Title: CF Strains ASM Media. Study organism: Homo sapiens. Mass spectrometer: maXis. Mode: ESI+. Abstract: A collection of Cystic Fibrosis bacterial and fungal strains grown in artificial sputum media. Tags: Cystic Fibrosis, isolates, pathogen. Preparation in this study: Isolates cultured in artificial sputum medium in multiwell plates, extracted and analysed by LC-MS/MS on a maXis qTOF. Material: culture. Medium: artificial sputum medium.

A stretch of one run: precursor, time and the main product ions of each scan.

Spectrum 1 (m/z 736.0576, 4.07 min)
727.295 7
682.650 8
677.497 7
669.727 9
662.775 8
645.013 13
644.012 100
599.268 12
598.013 8
474.259 7
358.990 8
294.888 7
229.149 8
115.036 19

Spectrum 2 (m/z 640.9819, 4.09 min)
512.152 82
497.982 74
412.028 74
397.194 72
376.995 77
295.124 91
254.152 77
239.101 84
188.065 85
187.118 80
173.125 79
167.082 80
148.064 82
86.100 100

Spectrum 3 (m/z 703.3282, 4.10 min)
659.371 13
645.013 15
644.008 100
542.249 14
411.258 13
345.154 14
254.159 12
247.059 13
226.120 13
165.053 14
151.008 13
139.048 13
136.075 25
86.101 15

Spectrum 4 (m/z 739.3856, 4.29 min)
646.805 9
645.014 22
644.010 100
625.009 10
624.740 9
450.246 16
449.982 11
449.235 11
413.251 11
403.240 14
344.209 9
310.159 9
253.116 27
120.080 18

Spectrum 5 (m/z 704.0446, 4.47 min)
645.009 35
644.011 100
622.015 12
608.991 13
590.855 14
538.134 17
536.295 15
500.861 13
404.881 12
382.134 15
358.205 14
173.127 12
155.104 19
134.999 13

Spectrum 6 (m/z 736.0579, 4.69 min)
645.018 14
644.010 100
638.809 11
622.025 10
571.062 10
471.864 10
454.246 11
432.991 11
407.003 12
341.257 10
326.184 16
265.102 10
199.178 12
130.999 12

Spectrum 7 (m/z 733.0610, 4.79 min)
730.295 7
715.108 11
659.018 8
645.020 30
644.009 100
604.980 8
527.050 8
523.024 8
369.182 8
312.944 10
304.940 10
231.166 9
189.124 11
115.038 13

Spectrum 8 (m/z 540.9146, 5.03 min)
540.913 27
538.921 20
446.924 21
444.919 24
382.035 30
381.033 100
380.033 41
379.033 83
354.946 87
353.954 25
352.948 42
210.068 42
200.953 37
153.001 59

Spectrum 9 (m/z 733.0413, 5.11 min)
657.826 12
650.823 13
645.011 19
644.010 100
608.937 13
544.943 14
472.132 11
450.222 11
386.022 11
377.013 17
320.953 13
279.199 12
186.078 12
115.038 12

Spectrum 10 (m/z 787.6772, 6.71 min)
735.019 11
647.612 9
646.575 11
603.021 11
591.909 10
459.259 12
409.160 10
407.212 11
392.131 9
385.167 9
269.183 10
185.076 10
184.074 100
130.999 11

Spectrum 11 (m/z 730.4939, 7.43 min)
688.093 14
539.606 14
514.386 14
405.253 14
344.170 14
301.137 14
272.156 14
242.181 16
218.926 15
195.017 13
184.073 100
165.894 13
101.097 17
86.097 14

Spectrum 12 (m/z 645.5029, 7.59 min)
551.193 11
361.220 15
357.222 14
352.209 15
347.150 11
346.238 20
345.238 100
333.154 12
331.020 12
287.959 13
272.084 12
224.133 12
166.086 16
137.009 12

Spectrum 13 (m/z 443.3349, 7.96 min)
443.334 100
421.724 17
400.231 16
399.223 17
385.273 16
350.332 19
284.267 15
247.116 13
239.999 13
228.987 14
209.081 17
191.189 17
176.122 20
157.982 13

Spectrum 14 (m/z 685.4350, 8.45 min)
685.434 66
609.423 12
547.485 10
495.270 9
355.332 12
354.270 22
353.264 100
353.214 10
339.036 9
288.155 9
269.151 10
228.130 9
221.005 10
200.167 11

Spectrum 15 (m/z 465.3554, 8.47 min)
465.354 77
368.351 100
340.980 17
328.321 14
325.022 14
311.298 50
239.145 13
236.095 14
219.171 14
129.945 14
120.967 17
102.092 18
101.904 14
98.979 16

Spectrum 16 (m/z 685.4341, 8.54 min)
685.435 100
682.419 18
681.429 13
665.457 10
552.117 11
502.869 14
380.675 11
379.284 10
353.269 17
211.201 11
184.071 20
158.037 10
141.019 11
118.087 12

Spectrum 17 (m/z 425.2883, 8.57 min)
425.289 100
423.216 4
328.313 4
306.077 4
284.247 5
259.152 4
235.015 3
205.187 4
200.910 4
184.077 3
177.160 3
159.026 4
154.032 5
109.104 5

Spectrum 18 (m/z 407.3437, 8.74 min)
407.343 100
370.998 13
350.268 9
345.275 11
305.937 9
279.146 10
264.267 33
184.136 13
184.073 20
182.082 16
167.033 10
159.091 12
158.027 9
124.997 10

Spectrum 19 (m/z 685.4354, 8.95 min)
685.436 100
609.406 4
607.428 5
548.783 4
496.263 4
495.351 4
453.158 3
427.315 4
397.202 3
295.174 4
281.146 3
250.175 7
184.074 5
142.938 3

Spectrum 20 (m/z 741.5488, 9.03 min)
741.552 31
683.469 16
682.487 21
603.530 100
601.508 16
599.498 19
558.487 22
267.271 26
204.088 22
186.121 19
184.074 30
166.163 18
146.980 22
125.092 16

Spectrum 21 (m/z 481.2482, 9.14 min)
481.246 100
426.185 18
425.190 15
381.292 14
372.294 13
361.364 12
337.193 13
305.287 14
275.076 16
262.082 14
228.196 12
225.132 16
135.078 14
118.085 14

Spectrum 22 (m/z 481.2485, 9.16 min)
481.248 100
461.426 14
429.318 14
425.185 19
329.168 14
291.213 14
276.085 15
270.231 13
258.135 16
253.061 16
133.087 15
100.114 15
95.036 14
83.082 13

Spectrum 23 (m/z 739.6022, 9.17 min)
737.451 4
683.479 4
603.537 4
386.238 4
385.239 4
383.306 6
382.301 24
381.393 4
381.298 100
185.079 4
184.074 24

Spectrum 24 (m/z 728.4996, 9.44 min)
728.504 18
726.492 13
725.506 12
687.439 13
685.444 26
591.615 11
591.527 12
469.321 11
389.261 11
233.166 12
215.142 15
184.073 100
157.102 11
125.001 10

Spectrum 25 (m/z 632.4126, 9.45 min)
632.410 100
572.393 25
460.275 24
331.197 19
308.153 20
304.167 26
280.155 26
266.137 25
242.291 20
195.112 22
170.130 26
156.176 20
109.029 22
87.045 21

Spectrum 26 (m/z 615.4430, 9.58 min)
615.441 100
613.392 16
523.277 11
427.203 12
415.250 11
403.358 11
382.220 12
325.281 11
268.225 10
242.286 14
144.073 15
135.084 12
133.085 11
102.124 13

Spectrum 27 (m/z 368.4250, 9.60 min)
368.423 100
324.359 13
322.276 9
315.030 10
284.271 9
264.267 16
188.071 13
187.112 13
184.072 17
183.188 10
176.114 12
107.081 17
101.063 11
86.098 13

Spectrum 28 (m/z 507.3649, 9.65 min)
507.364 100
505.381 14
467.359 14
405.249 13
404.881 15
377.297 14
350.663 13
350.267 14
313.276 16
311.284 14
290.254 16
283.186 14
251.185 17
195.095 36

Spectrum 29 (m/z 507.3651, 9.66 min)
507.365 100
505.326 16
445.309 13
314.282 15
313.274 14
263.174 13
214.033 13
195.098 13
191.175 13
163.151 13
142.897 13
133.096 13
119.088 13
89.062 15

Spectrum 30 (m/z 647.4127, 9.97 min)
647.412 100
645.484 17
645.443 16
645.303 17
588.386 17
429.351 15
393.242 16
282.136 20
265.273 17
264.268 31
263.131 30
251.102 18
235.129 30
157.125 18

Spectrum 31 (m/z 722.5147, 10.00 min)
720.534 25
685.432 53
579.521 25
577.519 26
319.210 29
261.173 42
258.164 27
229.140 42
203.127 100
200.123 54
184.073 31
145.083 32
117.091 35
87.045 85

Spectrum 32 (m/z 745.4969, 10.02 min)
745.496 57
743.505 14
686.500 19
685.471 24
663.487 21
606.556 24
605.541 64
604.540 37
603.530 100
374.249 16
267.269 23
184.074 85
125.148 13
85.098 14

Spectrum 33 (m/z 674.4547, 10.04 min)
674.457 54
535.477 12
453.332 12
350.112 17
221.078 12
200.188 21
200.165 100
170.157 27
156.138 80
152.143 12
142.120 35
123.117 16
117.092 13
100.074 12

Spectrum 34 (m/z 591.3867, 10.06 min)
591.385 100
588.547 18
545.357 17
532.372 15
367.131 13
310.313 38
309.324 26
262.120 16
213.075 19
211.090 14
211.061 19
193.049 13
190.157 13
148.049 12

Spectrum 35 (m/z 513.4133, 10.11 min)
513.414 100
511.401 6
467.381 5
443.939 5
290.969 6
284.292 6
283.262 6
257.266 9
256.268 14
251.164 6
233.801 6
205.159 5
183.056 6
166.048 6

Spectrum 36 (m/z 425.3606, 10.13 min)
425.359 100
423.222 4
395.145 5
371.159 4
334.309 6
257.197 4
235.964 3
225.218 6
224.208 3
197.088 4
180.230 5
177.107 5
145.106 4
123.080 4

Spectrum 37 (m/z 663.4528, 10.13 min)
663.462 79
661.455 19
661.396 19
631.611 17
608.396 41
607.388 100
552.324 41
551.326 57
495.265 34
282.278 26
266.283 21
265.275 50
264.268 34
252.271 21

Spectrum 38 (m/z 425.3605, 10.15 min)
425.360 100
391.286 3
366.373 4
336.165 4
335.200 4
323.190 4
306.163 7
250.121 4
245.082 4
234.181 4
209.976 6
130.122 4
128.146 5
106.092 3

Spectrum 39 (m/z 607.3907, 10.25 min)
605.404 38
604.403 23
552.321 21
551.332 31
496.269 15
495.262 100
493.284 22
440.209 15
439.199 28
435.298 18
264.272 17
220.178 16
202.132 18
97.066 17

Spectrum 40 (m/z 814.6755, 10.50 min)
796.673 13
617.517 13
616.602 16
591.497 22
309.130 14
282.283 15
264.271 27
218.915 13
207.998 26
185.073 24
184.071 100
177.097 15
92.947 13
87.044 16

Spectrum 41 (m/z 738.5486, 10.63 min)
738.550 100
736.453 7
735.455 6
734.453 4
697.469 4
641.339 4
630.402 4
617.514 4
540.109 4
500.229 5
484.334 4
432.243 5
368.351 6
184.074 21

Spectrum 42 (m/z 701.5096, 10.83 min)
701.508 38
646.410 9
645.368 8
644.361 9
634.443 8
579.527 10
533.336 8
461.461 8
413.260 11
379.742 8
233.169 8
184.073 100
125.004 14
87.044 8

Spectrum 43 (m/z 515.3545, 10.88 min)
515.350 100
471.399 14
464.339 12
411.294 11
336.807 11
331.190 12
330.153 12
304.933 16
283.272 11
256.264 11
207.111 12
191.178 11
184.892 12
58.901 11

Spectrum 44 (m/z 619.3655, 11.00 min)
619.365 92
616.580 34
558.017 30
541.000 26
540.008 100
498.976 22
477.994 45
475.993 36
455.982 30
415.971 36
393.972 70
351.961 48
219.041 22
176.835 26

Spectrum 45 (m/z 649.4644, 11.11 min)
649.465 100
647.627 16
647.444 73
646.625 15
537.338 20
425.213 19
385.742 13
338.381 13
302.681 14
264.270 29
262.250 18
232.099 15
220.175 14
121.059 14

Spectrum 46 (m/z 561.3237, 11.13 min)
561.325 63
559.584 12
559.517 100
559.383 37
517.330 12
515.266 12
501.364 12
431.281 16
310.309 16
283.303 14
282.278 26
277.173 12
201.113 12
85.977 12

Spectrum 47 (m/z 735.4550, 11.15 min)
735.458 34
733.511 12
668.576 10
597.491 11
382.104 10
306.130 17
285.133 11
240.098 11
184.073 100
156.962 10
132.099 10
120.967 13
98.983 10
95.089 13

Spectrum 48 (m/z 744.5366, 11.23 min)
744.531 100
742.512 11
685.511 19
684.521 15
667.532 10
632.412 11
605.543 14
601.523 16
339.116 12
324.145 15
308.150 18
267.269 15
262.143 14
244.134 10

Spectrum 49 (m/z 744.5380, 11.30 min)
744.538 100
684.505 11
646.384 7
605.545 11
489.330 9
308.150 12
303.207 7
261.169 7
251.090 14
223.105 8
216.135 7
140.939 7
97.103 7
81.070 8

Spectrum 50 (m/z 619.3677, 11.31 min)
619.366 100
616.558 22
558.012 26
540.009 89
477.988 47
475.995 48
455.987 28
415.968 22
413.977 27
393.973 35
338.074 21
336.974 21
268.991 27
109.100 23

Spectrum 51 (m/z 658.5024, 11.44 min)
658.501 100
656.489 10
625.218 8
599.386 7
584.784 7
547.385 10
546.382 34
434.250 10
363.218 9
228.094 8
225.074 13
221.144 7
190.920 7
97.072 9

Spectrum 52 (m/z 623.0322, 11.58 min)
623.032 100
620.365 37
607.443 16
558.015 24
541.007 19
540.007 53
495.265 16
477.987 24
475.990 22
455.991 20
415.976 24
413.982 17
226.979 17
125.992 25

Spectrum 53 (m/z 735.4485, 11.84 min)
735.454 73
733.648 21
733.571 16
575.676 18
528.385 18
521.435 16
463.299 17
279.136 17
262.182 18
185.083 18
184.077 100
164.010 18
153.069 21
150.983 17

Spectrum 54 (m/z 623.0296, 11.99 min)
623.030 77
621.412 22
620.373 23
558.021 22
541.009 38
540.005 100
477.993 63
475.992 32
455.986 32
415.974 24
413.977 23
393.188 23
331.954 21
291.940 22

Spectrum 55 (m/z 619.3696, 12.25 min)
619.369 100
617.598 37
616.571 40
574.357 26
573.360 26
572.510 32
558.026 46
540.010 79
353.963 37
347.162 34
337.001 27
291.007 26
264.268 37
233.847 38

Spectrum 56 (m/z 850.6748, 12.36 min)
850.674 100
848.656 12
847.463 9
684.018 9
646.365 9
432.781 8
320.865 8
224.071 9
177.116 11
162.086 9
159.139 8
158.127 9
157.127 9
87.042 11

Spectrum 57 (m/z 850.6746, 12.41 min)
850.673 100
846.607 10
807.445 10
780.563 13
724.512 8
670.624 9
597.091 8
493.840 9
474.967 9
353.263 8
311.923 11
252.962 9
243.992 10
158.956 10

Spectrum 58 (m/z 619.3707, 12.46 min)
619.362 100
558.020 26
540.004 72
477.989 22
475.996 37
413.974 27
393.968 29
331.949 21
264.272 21
259.953 20
207.160 25
194.158 21
152.978 20
125.990 24

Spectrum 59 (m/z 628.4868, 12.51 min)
625.580 14
588.996 13
561.503 66
560.560 17
560.502 100
560.439 17
380.245 13
331.179 14
319.239 12
299.965 15
220.099 12
179.174 13
117.090 12
98.095 12

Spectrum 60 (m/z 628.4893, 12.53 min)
626.631 7
562.503 10
561.504 25
560.863 7
560.502 100
405.190 6
395.003 7
371.171 5
301.003 5
223.088 5
215.164 6
157.123 6
125.101 5
118.001 6

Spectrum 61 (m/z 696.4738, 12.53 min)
694.633 16
581.309 13
562.506 37
561.504 61
560.500 100
312.312 13
311.312 13
292.300 14
265.261 15
247.976 14
227.962 17
189.051 26
184.892 13
87.046 16

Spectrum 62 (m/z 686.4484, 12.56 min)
588.502 12
587.591 12
561.505 83
560.601 13
560.502 100
559.347 12
529.524 17
505.350 13
313.273 14
297.212 12
243.939 12
218.192 12
197.119 12
153.052 14

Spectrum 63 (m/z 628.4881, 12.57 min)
626.357 3
562.502 6
561.580 11
561.503 28
560.604 5
560.501 100
399.071 3
220.064 3
89.021 3
87.040 3

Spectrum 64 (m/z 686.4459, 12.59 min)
686.438 14
683.472 12
683.280 14
617.518 13
577.372 13
561.496 32
560.499 100
351.189 18
241.077 15
139.149 15
134.089 13
133.082 12
87.046 11
81.069 15

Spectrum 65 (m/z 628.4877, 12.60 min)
625.929 3
562.505 14
561.504 32
560.594 3
560.501 100
326.249 4
264.265 4
263.171 4
250.949 3
242.847 4
242.277 4
226.955 4
175.032 3
133.087 4

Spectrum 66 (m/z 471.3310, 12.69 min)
471.326 100
469.412 10
469.107 11
468.500 16
428.282 15
408.305 16
368.385 10
365.955 12
316.794 13
269.259 18
251.863 12
171.143 14
162.076 13
135.013 17

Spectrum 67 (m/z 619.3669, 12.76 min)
619.366 100
617.461 30
558.014 29
540.005 87
477.993 39
477.005 25
416.972 39
415.970 33
414.020 35
369.351 27
259.197 28
240.955 29
229.926 25
99.047 27

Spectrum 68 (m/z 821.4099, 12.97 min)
687.443 22
686.439 31
685.551 11
685.436 100
566.086 10
510.718 10
301.161 10
247.172 9
200.124 11
159.151 10
158.195 11
156.124 10
141.090 11
137.095 10

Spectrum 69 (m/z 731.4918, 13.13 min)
689.437 8
688.447 12
687.442 100
686.436 86
685.481 7
685.425 9
633.586 7
607.406 7
371.159 6
226.952 5
199.077 6
184.073 22
148.934 5
117.096 5

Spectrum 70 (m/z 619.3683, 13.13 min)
619.365 100
617.575 24
617.517 25
616.584 55
616.145 21
558.016 48
540.007 74
477.991 28
475.992 43
458.021 21
393.968 23
353.954 31
274.934 28
264.262 39

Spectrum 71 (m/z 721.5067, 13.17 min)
689.068 11
686.430 9
685.436 100
663.450 23
578.525 11
577.518 32
551.322 11
542.490 11
495.267 17
313.307 11
244.177 9
226.954 17
184.075 12
135.118 15

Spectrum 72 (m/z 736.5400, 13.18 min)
663.439 19
600.507 15
597.480 25
430.901 23
243.200 15
240.859 22
226.952 35
185.085 16
184.074 100
164.008 47
131.033 15
130.102 16
123.941 20
120.969 16

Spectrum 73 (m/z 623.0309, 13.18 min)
623.034 84
621.379 22
620.583 23
559.011 20
558.018 50
540.005 100
478.970 17
477.983 19
475.983 20
455.985 32
353.955 22
309.956 21
264.269 22
226.950 40

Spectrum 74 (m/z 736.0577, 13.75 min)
646.004 14
645.010 20
644.012 100
622.023 35
619.267 15
598.694 18
579.856 14
532.802 14
475.984 13
377.018 13
242.153 13
211.086 14
180.977 13
115.036 18

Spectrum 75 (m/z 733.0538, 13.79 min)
661.240 7
645.029 19
644.009 100
622.027 9
611.249 8
570.773 8
537.958 8
445.078 7
397.029 8
307.953 9
116.046 6
115.039 11
114.112 8
112.034 6

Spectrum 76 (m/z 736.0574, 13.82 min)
645.997 18
645.015 58
644.012 100
622.029 22
598.834 14
530.281 14
526.721 15
502.824 19
500.313 14
377.010 17
368.941 15
318.887 19
131.005 15
115.038 32

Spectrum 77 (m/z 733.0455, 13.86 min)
653.407 7
645.021 23
644.008 100
637.976 8
547.972 9
533.302 7
495.580 9
473.822 8
397.043 8
386.028 10
378.026 7
377.014 12
372.946 7
358.907 8

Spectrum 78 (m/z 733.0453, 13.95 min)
645.008 16
644.011 100
603.773 10
596.905 8
535.246 10
512.719 8
479.817 9
460.990 8
414.889 8
397.027 8
377.025 13
194.942 8
115.037 18
110.059 11

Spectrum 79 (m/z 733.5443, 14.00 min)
645.009 17
644.009 100
642.573 6
642.115 5
622.032 5
611.436 5
586.245 6
504.529 5
397.035 5
386.026 5
377.015 6
115.038 6
106.030 7
98.977 6

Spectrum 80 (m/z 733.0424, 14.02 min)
645.012 12
644.008 100
593.792 9
583.850 9
577.771 9
576.801 9
572.028 9
560.717 8
406.851 8
397.119 8
377.009 8
376.930 8
358.968 9
115.037 14
